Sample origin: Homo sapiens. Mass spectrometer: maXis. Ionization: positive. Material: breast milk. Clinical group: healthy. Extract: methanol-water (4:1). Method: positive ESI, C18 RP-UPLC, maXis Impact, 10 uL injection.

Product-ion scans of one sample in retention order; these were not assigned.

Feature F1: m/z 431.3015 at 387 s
peak  mz  Int.
1  223.048  999
2  275.150  950
3  331.178  624
4  167.023  591
5  349.185  568
6  149.013  341
7  257.144  289
8  294.192  283
9  131.001  274
10  112.027  270
11  293.164  265
12  203.109  242
13  239.130  155
14  350.189  121
15  109.102  107
16  224.050  87
17  212.115  85
18  95.084  84

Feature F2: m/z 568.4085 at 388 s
peak  mz  Int.
1  297.203  999
2  294.194  161
3  203.110  118
4  223.048  86
5  349.187  71
6  331.182  48
7  294.697  46
8  298.205  44

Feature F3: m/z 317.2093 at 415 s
peak  mz  Int.
1  275.153  999
2  293.164  492
3  257.142  237
4  239.133  187
5  276.155  150
6  294.166  131
7  311.171  52
8  105.028  51
9  277.155  43
10  219.174  40
11  105.063  38
12  147.038  33
13  135.033  32
14  275.338  31
15  167.020  30
16  281.866  30

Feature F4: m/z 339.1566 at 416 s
peak  mz  Int.
1  275.154  999
2  291.124  418
3  293.161  372
4  271.099  354
5  239.130  273
6  257.143  265
7  309.136  160
8  269.084  151
9  276.152  149
10  273.113  132
11  272.100  128
12  251.073  115
13  174.986  112
14  189.002  99
15  178.980  98
16  205.071  96
17  235.058  93
18  255.100  89

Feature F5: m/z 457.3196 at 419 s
peak  mz  Int.
1  275.152  999
2  293.163  425
3  257.142  217
4  239.132  135
5  276.156  113
6  277.186  68
7  294.167  47
8  311.173  46

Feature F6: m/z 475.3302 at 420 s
peak  mz  Int.
1  275.152  999
2  293.163  371
3  257.142  230
4  276.159  115
5  294.167  71
6  239.132  71
7  311.176  52
8  258.143  46

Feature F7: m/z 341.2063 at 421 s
peak  mz  Int.
1  275.151  999
2  293.164  499
3  341.206  319
4  276.160  182
5  239.135  176
6  257.142  119
7  157.015  105
8  178.982  90
9  174.990  87
10  150.955  86
11  149.008  75
12  261.143  68
13  118.978  68
14  297.157  63
15  294.165  61
16  132.997  57
17  203.023  56
18  156.985  51

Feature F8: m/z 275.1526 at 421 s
peak  mz  Int.
1  275.153  999
2  257.142  281
3  239.133  211
4  240.133  48
5  163.026  37
6  110.976  30
7  177.057  23
8  193.075  21
9  84.961  19
10  259.175  17
11  233.114  16
12  152.019  16
13  151.025  15
14  259.120  13
15  166.009  12
16  262.135  12
17  82.981  12
18  179.056  11

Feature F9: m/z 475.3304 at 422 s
peak  mz  Int.
1  275.152  999
2  293.163  455
3  257.142  281
4  276.155  124
5  239.133  109
6  294.167  40
7  311.173  34

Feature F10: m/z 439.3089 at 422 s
peak  mz  Int.
1  275.153  999
2  293.163  518
3  257.141  179
4  239.131  156
5  276.154  73
6  294.168  60
7  311.171  50
8  258.150  44
9  295.164  37

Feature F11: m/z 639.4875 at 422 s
peak  mz  Int.
1  275.152  999
2  293.163  313
3  257.143  225
4  239.131  133
5  276.156  122
6  341.202  105
7  294.167  91
8  311.177  63
9  457.321  43
10  295.174  32
11  275.238  32

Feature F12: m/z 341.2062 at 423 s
peak  mz  Int.
1  275.153  999
2  341.206  541
3  293.162  477
4  257.143  232
5  239.132  193
6  276.159  161
7  174.990  130
8  116.985  119
9  131.002  114
10  150.953  110
11  295.169  85
12  170.996  80
13  133.972  69
14  339.186  65
15  126.968  64
16  148.961  64
17  116.970  63
18  189.004  62

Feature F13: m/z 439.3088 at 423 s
peak  mz  Int.
1  275.152  999
2  293.165  381
3  257.141  229
4  239.130  122
5  276.156  118
6  311.177  54
7  258.148  30

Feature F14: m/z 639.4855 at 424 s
peak  mz  Int.
1  275.152  999
2  293.162  381
3  257.142  300
4  341.207  257
5  276.157  128
6  239.132  123
7  342.209  93
8  311.174  86
9  457.322  71
10  294.164  63
11  277.184  34
12  184.073  34

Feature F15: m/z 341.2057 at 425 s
peak  mz  Int.
1  275.153  999
2  341.204  410
3  257.143  252
4  293.170  150
5  276.153  118
6  151.002  103
7  279.143  99
8  118.972  91
9  116.973  89
10  148.966  80
11  189.004  80
12  191.004  79
13  123.134  68
14  275.121  60
15  174.994  58
16  178.983  55
17  176.986  55
18  311.175  55

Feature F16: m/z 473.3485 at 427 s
peak  mz  Int.
1  223.049  999
2  112.027  842
3  217.126  715
4  303.183  647
5  167.022  392
6  377.221  378
7  322.224  310
8  359.210  305
9  131.002  231
10  321.193  221
11  149.011  207
12  267.161  188
13  285.172  183
14  304.192  154
15  360.212  131
16  211.204  112
17  224.047  97
18  121.033  93

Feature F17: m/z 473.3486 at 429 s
peak  mz  Int.
1  223.049  999
2  112.029  679
3  303.185  510
4  217.127  438
5  167.022  415
6  359.211  388
7  149.012  300
8  377.224  272
9  285.174  258
10  322.224  253
11  321.197  158
12  131.002  128
13  267.161  112
14  304.190  110
15  211.204  92
16  121.035  91
17  286.177  85
18  185.033  77

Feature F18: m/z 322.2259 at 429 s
peak  mz  Int.
1  303.184  999
2  149.011  713
3  167.024  503
4  223.048  405
5  131.001  378
6  285.174  324
7  267.160  235
8  304.189  203
9  112.030  132
10  224.055  120
11  185.035  109
12  286.172  108
13  268.165  101
14  307.172  82
15  98.975  69
16  95.086  68
17  169.028  65
18  137.133  62

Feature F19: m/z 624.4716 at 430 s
peak  mz  Int.
1  622.029  999
2  325.234  848
3  322.226  291
4  217.127  264
5  223.048  121
6  540.006  119
7  322.728  114
8  112.027  101
9  359.209  69
10  303.186  66
11  326.237  56
12  377.219  54
13  558.011  51
14  477.989  48

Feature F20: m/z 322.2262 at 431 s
peak  mz  Int.
1  303.184  999
2  167.023  469
3  285.171  447
4  223.049  412
5  131.002  382
6  283.160  285
7  304.183  190
8  267.166  175
9  149.016  161
10  299.132  136
11  265.146  123
12  297.119  122
13  112.028  110
14  109.099  106
15  279.103  104
16  112.991  89
17  286.180  83
18  301.165  82

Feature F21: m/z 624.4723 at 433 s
peak  mz  Int.
1  325.235  999
2  322.226  473
3  622.029  454
4  217.127  286
5  322.728  142
6  223.048  98
7  359.211  92
8  540.006  62
9  303.184  61
10  377.220  58
11  226.132  57
12  326.239  56
13  323.230  52
14  112.028  44

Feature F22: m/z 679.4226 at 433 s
peak  mz  Int.
1  303.185  999
2  375.252  427
3  359.210  408
4  285.174  258
5  321.196  190
6  341.198  171
7  569.411  140
8  304.190  108
9  377.218  106
10  377.176  103
11  267.161  89
12  360.211  79
13  551.402  78
14  376.254  73
15  587.424  57
16  184.072  54
17  570.416  53
18  395.188  52

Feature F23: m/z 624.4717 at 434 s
peak  mz  Int.
1  325.234  999
2  622.029  484
3  322.226  411
4  217.126  221
5  322.727  117
6  223.048  89
7  359.210  80
8  540.007  71
9  377.221  70
10  326.237  65
11  303.185  58
12  226.133  43
13  323.226  41
14  112.028  38

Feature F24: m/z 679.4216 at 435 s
peak  mz  Int.
1  303.183  999
2  359.212  391
3  375.250  338
4  285.173  275
5  569.406  239
6  341.203  204
7  267.164  146
8  377.223  128
9  304.186  125
10  551.396  110
11  321.194  108
12  360.212  93
13  376.251  72
14  570.419  65
15  587.408  53
16  286.175  53
17  377.174  43
18  413.196  41

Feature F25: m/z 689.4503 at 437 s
peak  mz  Int.
1  303.181  999
2  387.208  237
3  321.193  227
4  285.174  207
5  405.220  195
6  359.207  176
7  267.161  159
8  377.219  143
9  388.209  135
10  305.179  104
11  569.404  100
12  304.186  95
13  386.176  92
14  341.202  91
15  325.229  82
16  587.422  81
17  360.220  75
18  285.239  74

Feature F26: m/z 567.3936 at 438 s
peak  mz  Int.
1  303.183  999
2  301.168  314
3  285.172  274
4  311.192  230
5  567.396  205
6  267.165  199
7  283.161  193
8  321.194  176
9  329.197  151
10  304.193  137
11  286.175  100
12  461.127  92
13  265.138  81
14  343.222  66
15  302.169  65
16  285.239  62
17  221.098  57
18  271.111  55

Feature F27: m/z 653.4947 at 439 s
peak  mz  Int.
1  351.249  999
2  325.234  937
3  326.238  272
4  352.255  223
5  353.264  53
6  311.191  49
7  359.210  43
8  327.238  42
9  217.127  41
10  230.129  31
11  112.028  30

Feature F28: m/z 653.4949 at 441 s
peak  mz  Int.
1  325.235  999
2  351.250  836
3  326.237  278
4  352.252  114
5  303.187  65
6  325.290  42
7  349.230  41
8  333.177  40
9  327.238  35
10  315.165  35
11  299.194  30

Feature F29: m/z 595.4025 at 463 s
peak  mz  Int.
1  335.189  999
2  317.179  863
3  336.193  216
4  318.181  160
5  337.191  34

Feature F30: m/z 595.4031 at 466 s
peak  mz  Int.
1  335.188  999
2  317.180  546
3  336.191  217
4  318.183  141
5  353.204  56

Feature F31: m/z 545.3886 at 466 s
peak  mz  Int.
1  335.190  999
2  317.181  790
3  336.192  150
4  318.183  90
5  337.212  37

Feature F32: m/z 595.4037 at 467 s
peak  mz  Int.
1  335.189  999
2  317.179  748
3  336.190  191
4  318.183  160
5  353.201  45
6  301.208  45
7  337.196  38
8  331.214  36

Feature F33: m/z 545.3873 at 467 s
peak  mz  Int.
1  335.190  999
2  317.179  906
3  336.193  234
4  318.176  93
5  143.994  32

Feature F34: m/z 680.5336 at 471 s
peak  mz  Int.
1  353.266  999
2  350.257  320
3  231.142  234
4  350.759  133
5  354.270  77
6  112.028  62
7  223.048  50
8  351.260  42
9  387.242  33

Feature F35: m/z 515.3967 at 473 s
peak  mz  Int.
1  223.049  999
2  331.215  565
3  112.029  521
4  350.257  460
5  231.141  409
6  387.238  400
7  313.207  313
8  167.024  257
9  131.001  249
10  149.013  234
11  295.196  149
12  405.254  149
13  388.247  135
14  224.053  129
15  350.763  98
16  121.035  70
17  225.049  53
18  349.228  51

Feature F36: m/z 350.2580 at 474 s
peak  mz  Int.
1  331.216  999
2  313.273  391
3  223.048  381
4  131.003  298
5  313.211  276
6  112.027  258
7  295.192  242
8  149.010  237
9  327.165  221
10  167.023  205
11  161.010  166
12  170.996  139
13  311.196  112
14  185.019  112
15  239.241  109
16  95.085  106
17  309.153  106
18  307.137  101

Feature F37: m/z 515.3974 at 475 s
peak  mz  Int.
1  223.049  999
2  231.144  721
3  331.218  614
4  350.258  585
5  387.243  363
6  405.251  255
7  112.027  251
8  350.767  238
9  167.024  235
10  149.009  215
11  131.002  164
12  239.237  164
13  295.194  152
14  332.216  110
15  313.275  84
16  223.092  76
17  407.261  73
18  185.032  73

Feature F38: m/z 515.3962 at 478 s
peak  mz  Int.
1  331.214  999
2  223.048  951
3  231.142  603
4  350.256  531
5  387.244  464
6  112.027  407
7  313.205  278
8  405.249  274
9  167.023  264
10  350.760  197
11  295.196  170
12  131.000  165
13  332.221  165
14  313.276  123
15  388.245  120
16  349.227  113
17  224.055  104
18  149.012  100

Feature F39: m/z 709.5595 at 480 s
peak  mz  Int.
1  379.283  999
2  353.266  942
3  380.285  234
4  354.268  196
5  381.290  51
6  363.264  49
7  355.271  35

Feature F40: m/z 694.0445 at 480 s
peak  mz  Int.
1  363.266  999
2  350.257  620
3  231.143  590
4  363.768  579
5  350.757  355
6  364.273  251
7  223.049  226
8  365.107  213
9  331.211  192
10  365.263  164
11  240.148  161
12  387.242  159
13  112.025  131
14  363.159  118
15  369.225  103
16  395.245  101
17  366.275  89
18  361.168  86

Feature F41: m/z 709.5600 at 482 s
peak  mz  Int.
1  353.267  999
2  379.282  772
3  380.288  187
4  354.270  151
5  363.266  40
6  381.291  34

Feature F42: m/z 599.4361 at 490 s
peak  mz  Int.
1  337.205  999
2  319.195  259
3  355.216  212
4  338.208  163
5  320.202  51

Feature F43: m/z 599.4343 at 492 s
peak  mz  Int.
1  337.205  999
2  319.197  194
3  338.208  187
4  355.216  149
5  320.199  62
6  339.211  61
7  321.230  44
8  356.219  44

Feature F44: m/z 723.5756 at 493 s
peak  mz  Int.
1  379.282  999
2  367.282  297
3  380.287  272
4  368.290  56
5  381.291  41
6  365.101  39

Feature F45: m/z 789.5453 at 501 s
peak  mz  Int.
1  184.073  999
2  603.535  584
3  604.540  315
4  605.548  154
5  185.077  77
6  267.272  45
7  86.099  41
8  263.241  31
9  606.549  30

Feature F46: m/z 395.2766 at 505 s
peak  mz  Int.
1  174.990  999
2  189.004  807
3  203.020  373
4  191.002  353
5  173.009  282
6  148.963  264
7  177.002  259
8  156.980  229
9  143.001  205
10  176.988  200
11  185.011  196
12  199.026  194
13  170.996  178
14  187.026  177
15  181.052  166
16  116.982  163
17  195.067  136
18  145.015  112

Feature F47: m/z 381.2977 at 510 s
peak  mz  Int.
1  189.006  999
2  174.989  640
3  131.000  461
4  185.010  457
5  203.023  395
6  199.025  307
7  170.995  300
8  191.001  255
9  187.003  223
10  149.010  193
11  181.050  190
12  161.012  188
13  140.983  172
14  132.995  169
15  156.979  169
16  176.984  168
17  157.017  167
18  165.019  166

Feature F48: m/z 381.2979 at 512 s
peak  mz  Int.
1  189.005  999
2  174.989  711
3  203.021  711
4  199.025  665
5  170.996  560
6  185.013  535
7  381.295  472
8  187.005  379
9  176.985  378
10  130.999  368
11  191.001  348
12  155.016  328
13  157.012  301
14  181.052  260
15  172.990  229
16  145.015  227
17  161.010  207
18  183.044  183

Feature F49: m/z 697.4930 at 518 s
peak  mz  Int.
1  341.305  999
2  357.193  346
3  189.003  320
4  339.183  247
5  337.169  221
6  342.313  221
7  354.189  164
8  433.227  149
9  231.054  138
10  170.994  135
11  217.037  130
12  431.238  128
13  203.020  121
14  359.191  113
15  335.257  99
16  199.025  99
17  243.068  97
18  338.166  95

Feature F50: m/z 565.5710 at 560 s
peak  mz  Int.
1  282.280  999
2  310.311  573
3  299.306  300
4  311.318  156
5  281.299  146
6  327.336  118
7  309.328  112
8  565.568  88
9  283.284  79
10  328.340  51
11  380.149  44
12  284.287  37
13  264.986  36

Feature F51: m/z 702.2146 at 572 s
peak  mz  Int.
1  184.073  999
2  355.071  619
3  223.064  326
4  299.063  325
5  359.029  323
6  356.073  240
7  371.101  169
8  285.011  126
9  225.046  119
10  429.091  118
11  360.033  117
12  266.998  107
13  281.052  104
14  357.067  92
15  300.058  84
16  224.061  68
17  286.009  67
18  297.085  66

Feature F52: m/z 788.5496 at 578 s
peak  mz  Int.
1  184.073  999
2  603.539  682
3  786.539  476
4  787.040  430
5  604.540  163
6  185.080  120
7  605.544  116
8  785.520  70
9  263.238  60
10  341.321  52
11  788.553  48
12  184.135  48
13  601.540  35

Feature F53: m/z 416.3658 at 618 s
peak  mz  Int.
1  151.076  999
2  416.367  235
3  191.107  212
4  150.068  204
5  152.080  143
6  177.091  76
7  192.107  45
8  122.073  42
9  205.120  41
10  149.096  41
11  163.076  35
12  137.057  35
13  173.095  32

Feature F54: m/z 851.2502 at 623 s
peak  mz  Int.
1  355.070  999
2  299.061  416
3  371.107  322
4  359.026  295
5  356.071  274
6  357.069  209
7  429.087  195
8  223.065  188
9  167.055  185
10  281.054  171
11  301.061  161
12  360.028  139
13  372.109  131
14  285.008  120
15  373.078  118
16  361.025  95
17  300.061  94
18  445.113  86

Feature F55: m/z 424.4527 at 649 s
peak  mz  Int.
1  424.454  999
2  256.266  139
3  200.200  138
4  254.076  53
5  95.083  52
6  285.235  47
7  209.004  45
8  214.068  45
9  284.296  45
10  242.293  42
11  209.050  40
12  295.085  39

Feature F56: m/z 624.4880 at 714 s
peak  mz  Int.
1  622.032  999
2  540.003  111
3  313.275  66
4  558.013  66
5  355.195  63
6  559.032  46
7  185.010  40
8  478.987  39
9  265.250  36
10  405.224  34
11  219.034  34
12  339.175  33

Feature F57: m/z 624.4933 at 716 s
peak  mz  Int.
1  622.028  999
2  540.008  147
3  477.991  69
4  313.275  56
5  95.083  48
6  265.250  39
7  457.982  39
8  577.509  39
9  269.931  38
10  292.923  37
11  121.105  35
12  185.014  34
13  237.119  33
14  393.223  31
15  123.994  30

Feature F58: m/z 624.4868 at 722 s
peak  mz  Int.
1  622.028  999
2  540.008  160
3  558.017  74
4  313.275  44
5  393.965  44
6  477.992  34
7  455.985  32
8  351.958  30

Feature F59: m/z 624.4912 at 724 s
peak  mz  Int.
1  622.029  999
2  540.004  130
3  477.988  51
4  558.017  43
5  393.971  31
